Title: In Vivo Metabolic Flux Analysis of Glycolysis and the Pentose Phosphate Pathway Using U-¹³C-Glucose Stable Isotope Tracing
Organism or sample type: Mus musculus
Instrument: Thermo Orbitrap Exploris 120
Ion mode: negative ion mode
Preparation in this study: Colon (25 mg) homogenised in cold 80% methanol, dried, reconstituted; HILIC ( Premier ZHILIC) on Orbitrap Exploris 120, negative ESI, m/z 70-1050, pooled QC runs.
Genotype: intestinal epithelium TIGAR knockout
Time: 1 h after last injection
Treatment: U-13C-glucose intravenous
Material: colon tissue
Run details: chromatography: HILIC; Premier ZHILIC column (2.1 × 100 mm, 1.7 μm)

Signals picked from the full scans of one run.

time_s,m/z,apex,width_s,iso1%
33,915.5841,3.9e5,2,-
33,509.2995,3.8e5,3,-
33,448.2833,3.7e5,2,-
33,329.1759,3.7e5,1,-
33,971.6102,3.7e5,2,60
33,931.5795,3.6e5,2,-
33,334.2105,3.5e5,2,-
33,884.6019,3.5e5,1,-
33,933.5944,3.4e5,1,-
33,185.1183,3.4e5,2,-
33,844.5706,3.2e5,2,-
33,872.6008,3.0e5,1,-
33,177.0921,2.9e5,1,-
33,914.6486,2.9e5,2,-
33,251.1289,2.7e5,3,-
33,858.5857,2.7e5,1,-
33,915.6522,2.7e5,1,-
33,270.1169,2.6e5,1,-
33,905.5649,2.4e5,2,-
33,120.0316,2.4e5,9,-
33,259.1915,2.4e5,1,-
33,301.1575,2.3e5,2,-
33,496.3045,6.9e5,3,-
33,383.2438,6.4e5,3,-
33,415.2812,5.5e5,2,-
33,395.2568,2.7e5,3,-
33,512.2687,2.7e5,2,-
33,487.3061,2.7e5,3,-
33,405.2646,1.2e6,3,26
33,465.2857,6.5e5,3,-
33,538.3148,3.3e5,5,-
33,550.3151,5.5e5,6,39
33,201.0254,5.4e5,2,-
33,427.2621,4.0e5,2,-
33,663.3181,3.0e5,3,55
34,504.2633,3.2e5,12,-
34,134.8947,1.5e6,15,-
34,532.2986,2.3e5,14,-
34,201.0255,7.2e5,14,-
34,116.9286,6.3e5,5,-
